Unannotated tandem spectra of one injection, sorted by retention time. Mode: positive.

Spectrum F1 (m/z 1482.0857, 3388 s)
747.7052 100
735.7662 92
734.6715 83
746.6883 73
748.6722 50
736.6703 26
749.6713 23
761.7712 16
760.7605 14
930.7802 9
1422.1919 8
918.8577 8
762.7955 6
750.8290 5
1423.2678 5
931.9426 5
929.7542 5
766.6965 3
919.9332 3
716.7546 3
859.8778 2

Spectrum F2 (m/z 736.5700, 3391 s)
184.0730 100
185.0765 26
186.0773 10
124.9996 3

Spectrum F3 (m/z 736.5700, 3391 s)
184.0698 100
185.0417 29
186.0507 11
378.3092 3

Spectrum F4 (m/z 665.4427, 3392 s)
609.5062 100
647.7308 47
630.6943 19
648.7773 17
608.5652 16
553.5288 14
646.8226 14
607.7606 13
535.4257 7
606.7034 6
552.5298 6
555.6935 5
184.1624 5
283.3057 5
536.4698 5
633.6628 4
605.6708 4
629.9429 4
632.6304 3
562.8423 3
385.2964 3
591.3722 3

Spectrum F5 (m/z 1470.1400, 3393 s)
735.7151 100
734.7671 94
736.6997 24
749.7406 16
748.7394 14
918.7970 7
917.7904 5
1410.2852 4
750.7306 4
1411.3474 2

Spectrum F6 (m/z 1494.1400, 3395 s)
734.6787 100
760.7197 100
774.7184 16
748.6636 16
759.8554 10
735.7078 10
917.7593 7
943.8207 6
761.7494 6
1435.3679 6
758.6588 6

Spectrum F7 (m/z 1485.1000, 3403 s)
760.6759 100
761.7885 69
748.5161 17
736.8273 15
766.7902 10
750.9144 10
755.1788 7
919.0259 7
762.6930 7
725.7050 7
735.8887 6
1387.9882 6
730.6290 5
704.3049 5
1426.3582 5
796.2466 5
755.7955 5
589.6867 4
721.0039 4
1178.2251 4
951.7639 4
983.5375 4

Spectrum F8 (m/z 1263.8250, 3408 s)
972.9104 100
971.9358 48
989.7312 24
794.8776 22
1210.0322 22
763.0145 19
1176.2437 19
957.0959 19
1228.4219 18
899.0967 16
455.5572 15
735.9266 15
810.6478 15
628.4501 14
624.8951 13
523.8693 11
467.4352 11
1127.3546 10
504.3436 10
863.9010 10
1194.3593 9
1133.5619 9

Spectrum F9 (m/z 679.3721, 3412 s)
455.1967 100
511.2592 77
399.1345 37
567.3217 10
459.2635 6
184.0727 6
343.0718 5
95.0855 5
322.0131 4
403.2020 4
109.1009 4

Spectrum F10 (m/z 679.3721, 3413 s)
623.4658 100
567.3549 22
323.3203 13
662.4351 12
322.0113 6
661.8199 5
511.2787 3
624.3896 2
305.2794 2

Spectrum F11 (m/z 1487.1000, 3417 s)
762.7424 100
761.7423 99
760.6998 68
763.6891 44
718.7559 26
724.6694 24
910.7223 23
783.7661 22
768.6871 20
719.7819 20
734.4597 14
754.9340 14
1004.6788 14
986.0519 13
799.8743 12
742.6599 12
737.8276 11
1265.9264 11
767.8082 10
1299.1782 10
725.6484 10
1010.9252 10

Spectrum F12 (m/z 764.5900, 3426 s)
184.0729 100
186.0772 43
185.0765 42
187.0807 10
124.9996 4

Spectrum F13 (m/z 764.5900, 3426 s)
184.0509 100
185.0308 46
186.0452 45
187.0624 10
623.6935 4
721.6975 4
705.5935 3

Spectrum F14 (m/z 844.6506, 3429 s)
703.6832 100
659.7438 52
785.7639 50
786.7389 35
826.7931 30
784.8690 17
589.8001 11
657.7820 10
661.6962 9
723.8848 9
184.0929 9
658.6978 8
578.6869 7
504.4132 6
246.1396 6
505.4519 5
588.5771 5
506.3622 4
817.2361 4
576.5963 4
603.6918 4
808.9169 3

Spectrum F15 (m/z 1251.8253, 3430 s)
772.7559 100
944.9006 96
585.8550 88
1216.1046 85
780.7030 73
760.7810 72
1162.0659 71
944.0140 69
863.8070 63
781.9486 58
633.7260 58
716.6921 56
484.4422 56
1234.7041 55
732.5334 53
518.9387 52
1209.3267 51
778.6250 51
643.5414 49
762.7374 45
925.9856 45
616.3524 40

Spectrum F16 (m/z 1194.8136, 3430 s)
785.2568 100
841.5101 81
729.2441 55
897.4255 54
731.5225 50
675.4380 34
840.8463 27
619.4357 20
563.3040 16
953.5730 13
899.7211 12
787.5292 11
843.7849 10
839.6594 6
783.7238 5
786.0890 5
896.2727 4
952.6985 2
842.6271 2

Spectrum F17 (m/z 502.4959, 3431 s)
264.2998 100
376.3830 10
236.2225 5
264.9803 5
256.3124 5
484.5500 2
247.2674 2

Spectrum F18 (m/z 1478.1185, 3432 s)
718.6934 100
760.6971 93
774.7562 18
732.7690 17
761.7228 14
943.7412 11
717.6720 10
1419.4362 7
716.6638 6
744.6996 5
734.7820 5
901.5549 4
786.7821 3
748.7740 2

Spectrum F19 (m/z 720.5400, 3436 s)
579.6156 100
184.0167 86
578.6718 26
185.0094 13
577.6714 11
702.7412 4
186.0582 3
701.7743 2

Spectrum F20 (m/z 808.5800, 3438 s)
184.0729 100
625.5155 26
146.9814 21
749.5073 14
808.5820 11
603.5336 9

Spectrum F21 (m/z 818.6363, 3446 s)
184.0475 100
677.6144 87
760.7175 72
633.6936 27
552.5498 21
759.6932 13
800.8220 11
255.2645 8
563.6604 6
761.3600 5
616.9180 5
506.4709 5
678.5021 5
605.7020 4
480.5567 4
387.7135 3
619.6082 3
439.4327 3
500.4187 3
283.3380 2
563.0538 2
367.2417 2

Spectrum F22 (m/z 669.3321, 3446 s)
652.2629 100
295.3167 79
340.0130 26
277.2742 9
650.6587 6
294.6975 4

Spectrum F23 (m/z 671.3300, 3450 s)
654.4735 100
295.3285 47
653.6342 29
296.3229 22
342.0924 13
341.0876 7
652.6884 5
340.0528 5

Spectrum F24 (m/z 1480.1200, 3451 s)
760.7058 100
761.7433 91
718.6953 78
762.6660 76
719.8024 74
720.6887 54
734.6129 39
746.7267 30
774.6839 25
748.7662 20
577.6434 20
732.7367 19
378.2818 16
775.8025 14
733.7261 12
735.7206 10
787.7472 9
776.8384 8
786.9641 8
756.6873 7
943.8002 7
692.7076 6

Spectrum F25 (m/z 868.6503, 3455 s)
683.7477 100
613.6931 41
810.7480 33
850.9231 27
737.7067 14
808.8076 13
727.7490 12
482.4359 11
836.7842 10
685.6517 10
612.7139 9
309.2782 8
246.1768 8
507.6001 8
504.4475 7
851.7980 7
809.6647 7
736.7336 7
770.8668 6
506.5264 6
611.7073 6
478.5481 5

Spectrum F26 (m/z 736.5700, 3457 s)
184.0729 100
185.0765 24
186.0771 11
124.9996 3

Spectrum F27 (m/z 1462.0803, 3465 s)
603.6031 100
744.5562 75
577.5698 70
718.5547 42
604.5975 2

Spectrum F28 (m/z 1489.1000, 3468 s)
603.5336 100
604.5355 100
184.0728 73
265.2524 10
308.0679 5
1159.3737 5
1262.4044 5
1185.1487 5
1414.2722 4
357.1128 4
646.1996 4
138.8309 4
279.9234 4
427.0439 4
895.1695 4
569.8824 4
145.8286 4
495.4967 4
244.0748 4
1077.8978 4
1171.6097 4
1208.2800 4

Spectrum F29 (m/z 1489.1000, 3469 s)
603.6167 100
604.6315 93
744.6296 68
745.6379 61
770.7589 2
628.6277 2
605.7245 2

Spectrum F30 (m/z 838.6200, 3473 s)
184.0585 100
185.0035 30
185.9925 12
653.6046 5
627.6661 3
820.5829 2

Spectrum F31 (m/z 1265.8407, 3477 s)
958.9640 100
958.1105 92
1248.1045 55
812.8158 53
1104.0848 39
1065.4835 39
606.6191 35
985.0474 33
655.4610 31
574.4500 30
939.5951 27
616.6525 25
1207.0872 23
620.6091 23
973.2028 23
563.6010 22
1181.5013 21
1116.0327 20
1082.9766 20
1204.8735 20
797.0472 19
631.8025 18

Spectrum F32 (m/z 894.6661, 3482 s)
763.7374 100
639.6796 66
709.8120 52
876.7969 48
836.7946 47
762.8495 44
638.7245 16
507.5135 15
835.5845 15
637.7352 15
506.5277 11
773.7954 11
761.6971 10
777.8383 9
862.8916 9
628.6121 9
711.6677 8
508.5107 8
753.8944 7
749.8538 7
859.7632 6
837.7860 6

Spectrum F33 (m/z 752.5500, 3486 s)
611.6521 100
390.3286 74
393.3441 50
734.6621 48
392.3362 41
394.3364 33
363.3047 18
360.3058 15
364.2874 13
365.3056 12
361.3152 11
359.2855 9
391.2962 9
366.2910 7
733.6373 6
388.3180 6
389.3654 6
414.4178 5
184.0659 4
368.4231 3
362.3546 3
387.4130 2

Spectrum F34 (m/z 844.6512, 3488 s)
786.8032 100
659.7816 68
703.7953 15
785.5819 13
589.6619 13
827.0190 10
184.1176 5
827.8320 5
787.5575 4
630.9731 3
812.7438 3
309.3544 3
826.1844 3
788.7614 2
773.2010 2
770.8219 2

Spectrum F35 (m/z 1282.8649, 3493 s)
992.0363 100
1251.0653 72
572.9432 40
787.9142 30
1125.0872 30
901.0139 29
1223.1299 28
1137.7124 26
1096.9961 23
1252.7841 22
1227.1670 21
1147.1130 21
1181.7435 20
505.6177 20
948.9888 20
888.9310 20
300.1834 19
990.9205 18
829.0789 18
1091.0686 18
1181.0283 18
715.6289 18

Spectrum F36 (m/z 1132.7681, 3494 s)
1115.0266 100
309.3730 55
969.8864 55
1116.0128 51
1072.9000 49
1122.1510 34
810.7401 33
705.7832 33
1094.9009 31
528.4807 30
949.7166 30
734.7236 28
623.9821 28
524.8234 27
547.3381 27
1021.1121 26
628.7691 24
1019.9086 23
823.8893 23
1069.0116 21
1089.1133 21
970.7673 21

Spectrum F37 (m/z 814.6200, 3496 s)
184.0351 100
185.0271 30
755.6592 13
186.0286 10
771.6240 6
673.6128 5
629.7734 4
796.8058 3
716.7931 2

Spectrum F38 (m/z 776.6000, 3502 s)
184.0757 100
185.0384 29
390.3718 10
186.0793 8
758.8051 6
387.3540 3
392.4269 3

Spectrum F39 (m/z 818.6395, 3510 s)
633.6914 100
184.0490 81
677.5511 28
759.6608 25
775.6671 13
550.5029 11
800.7089 10
760.8375 5
508.5237 2
563.6042 2

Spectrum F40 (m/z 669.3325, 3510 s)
652.2372 100
295.3129 69
340.0430 25
650.7701 17
277.3174 11
613.6444 5
552.6898 2
283.2631 2

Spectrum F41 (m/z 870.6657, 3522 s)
309.2780 100
184.0728 89
307.2624 51
246.0881 17
687.5319 10
95.0855 7
266.0783 4
109.1012 4
123.1172 4
685.6102 4
281.1603 3
146.9812 3
107.0850 3
729.5744 3
135.1157 2
106.8859 2
142.8137 2
93.1306 2
343.9479 2
367.8788 2
224.1449 2
738.3157 2

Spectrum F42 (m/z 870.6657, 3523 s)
685.7068 100
309.2957 58
852.9623 40
811.7505 35
307.3301 31
729.6472 30
812.7866 29
615.7490 15
811.0156 13
246.1086 9
838.9205 9
852.2711 8
853.7816 7
686.7095 7
629.8224 7
482.5074 6
687.7118 5
684.8013 5
838.2783 5
614.7688 4
834.7119 4
772.7664 4

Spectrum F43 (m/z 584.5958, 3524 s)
566.7153 100
454.5407 19
468.5728 17
440.5361 16
524.6515 14
538.6851 12
284.3363 7
299.3648 7
565.8970 5
567.6115 5
426.5180 4
548.7225 4
522.6697 4
312.3549 4
270.3108 3
550.7193 3
452.5524 3
242.2571 3
506.6815 3
256.2977 3
508.6772 2
492.6546 2

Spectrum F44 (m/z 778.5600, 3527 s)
184.0729 100
185.0764 35
186.0770 33
386.2762 27
387.2792 16
283.2632 13
385.2722 12
389.3044 11
187.0809 8
295.3179 8
95.0855 5
294.3147 5
393.2957 5
311.2944 5
119.0854 4
105.0698 4
91.0544 4
93.0700 4
394.2929 4
296.3181 3
292.2986 3
227.1991 3

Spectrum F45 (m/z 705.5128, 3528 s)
184.0730 100
341.2947 15
340.2926 15
185.0766 8
339.2896 7
535.3334 7
342.2978 6
95.0857 4
124.9998 3
314.2775 3
109.1010 3
97.1011 3
267.2873 3
121.1010 2
366.2657 2
315.2784 2

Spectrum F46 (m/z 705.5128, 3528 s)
365.3469 100
366.3270 83
364.3474 67
686.6984 44
184.0862 34
687.7080 32
340.3689 27
391.3323 23
367.4119 21
341.3535 21
564.6639 20
392.3823 18
339.4213 12
390.3392 11
563.6301 11
647.5682 10
342.3786 7
393.3867 6
185.0131 5
314.3741 4
649.6965 3
645.8018 3

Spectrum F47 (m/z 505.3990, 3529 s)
487.5215 100
469.5417 9
449.2951 8
447.5160 8
459.6964 8
417.2721 7
323.3644 7
309.2512 6
407.4181 6
351.2909 6
282.9954 6
281.2826 6
337.4139 5
488.4213 5
365.3694 5
193.0515 5
435.5306 5
137.0485 4
445.4630 4
446.3812 4
347.4181 4
295.3123 4

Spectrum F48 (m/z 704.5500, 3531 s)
184.0729 100
340.2922 76
341.2951 52
339.2889 45
314.2763 14
365.2638 13
313.2735 8
366.2668 8
364.2600 7
315.2793 7
185.0764 5
563.5408 4
266.2845 3
391.2796 3
686.5355 2

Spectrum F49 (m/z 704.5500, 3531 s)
365.3274 100
364.3268 74
366.3011 55
686.6935 40
340.3605 27
391.3370 21
563.6257 20
339.3703 17
341.3409 16
392.3443 13
390.3276 13
184.0820 8
685.7222 6
314.3168 3
367.0455 3
313.2846 2

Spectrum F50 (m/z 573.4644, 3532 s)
555.6174 100
233.2167 28
554.6883 26
556.5377 17
517.5167 13
468.5719 9
412.4738 9
384.4733 9
499.5602 7
537.4166 7
234.2404 6
205.1991 6
313.3811 5
531.6245 5
317.3462 5
515.0126 5
321.3681 5
299.2679 5
355.3688 4
527.5967 4
529.6713 4
516.6657 4

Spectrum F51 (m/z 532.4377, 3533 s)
515.5276 100
514.5907 47
513.6678 7
497.5309 5
346.3236 4
406.4763 3
476.5694 3
294.2493 3
296.3591 2

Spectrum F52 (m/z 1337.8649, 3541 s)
972.0350 100
770.9747 68
972.9231 34
1222.3254 33
967.7113 32
1134.0831 24
1278.4357 24
1218.0111 22
800.9592 21
1320.0824 20
1046.3057 18
826.9551 18
625.5300 17
1111.6317 17
1156.0292 16
1038.6827 16
732.3519 14
1243.2350 14
671.6385 13
1315.2534 12
1180.2767 12
1275.3157 12

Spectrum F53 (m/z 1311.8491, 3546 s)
744.7265 100
746.7300 61
1294.0955 55
774.8663 44
971.5891 21
604.7631 19
1180.2072 16
1267.7062 16
1151.2162 15
768.7894 15
1067.9603 14
1090.8993 13
760.7058 13
1293.4128 12
715.6084 11
1280.5498 11
1009.7047 11
1104.2805 10
1055.6902 10
1187.5011 10
1162.0577 9
1029.9003 9

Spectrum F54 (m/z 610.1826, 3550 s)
355.0691 100
285.0092 27
221.0838 27
299.0613 22
239.0943 17
149.0446 17
281.0508 13
400.9840 12
415.0358 11
283.2628 8
418.9947 7
344.9759 5
167.0551 5
266.9984 4
225.0424 3
489.0549 3

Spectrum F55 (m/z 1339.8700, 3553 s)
774.6866 100
771.6937 23
800.7491 22
1321.2883 20
972.9668 20
1228.1747 20
1308.2019 19
1279.2024 18
823.8925 17
901.0748 16
1296.0889 15
971.3501 14
803.9807 13
1153.6696 12
787.5374 10
1178.0814 10
566.7891 10
613.7113 9
1140.2815 8
783.7568 8
1118.0338 8
355.9216 8

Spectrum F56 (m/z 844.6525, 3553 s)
659.6834 100
785.6686 30
184.0570 16
826.8245 15
589.7246 9
682.6919 6
784.8026 6
786.7579 5
506.5082 5
550.4015 4
703.7512 3
827.8199 3
809.8616 2

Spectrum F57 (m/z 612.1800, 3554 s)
357.0666 100
355.0690 62
356.0697 39
221.0836 28
285.0089 24
149.0445 22
239.0941 19
287.0060 18
299.0610 18
301.0583 16
417.0335 13
402.9814 13
281.0503 11
223.0801 10
286.0091 10
420.9915 10
222.0842 8
283.0473 8
300.0615 8
167.0550 7
241.0909 7
240.0944 5

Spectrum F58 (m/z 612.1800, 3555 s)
357.0753 100
355.1134 64
356.1225 44
579.1937 9
595.1565 7
373.1228 6
221.0854 5
283.1025 4
357.7048 4
281.0264 4
371.0974 3
223.1469 2
372.1267 2
282.0541 2

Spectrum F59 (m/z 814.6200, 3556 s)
184.0234 100
185.0043 29
629.6173 14
771.5702 14
186.0196 11
755.6163 7
634.7454 3

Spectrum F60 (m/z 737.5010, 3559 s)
368.3517 100
184.0730 26
123.1167 16
185.0766 10
311.2939 7
186.0773 7
394.3669 5
328.3201 3
116.1068 3
146.9816 2
295.3182 2

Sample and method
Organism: Homo sapiens
Instrument: LTQ Orbitrap Velos
Study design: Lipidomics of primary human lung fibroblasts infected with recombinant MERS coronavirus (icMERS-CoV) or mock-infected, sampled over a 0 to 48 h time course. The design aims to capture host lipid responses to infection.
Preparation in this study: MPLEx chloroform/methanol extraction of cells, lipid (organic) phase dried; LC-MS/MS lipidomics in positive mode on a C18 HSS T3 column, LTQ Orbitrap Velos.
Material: primary lung fibroblasts
Time: 36 h
Method: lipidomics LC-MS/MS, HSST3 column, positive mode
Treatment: icMERS-CoV infection
Dataset: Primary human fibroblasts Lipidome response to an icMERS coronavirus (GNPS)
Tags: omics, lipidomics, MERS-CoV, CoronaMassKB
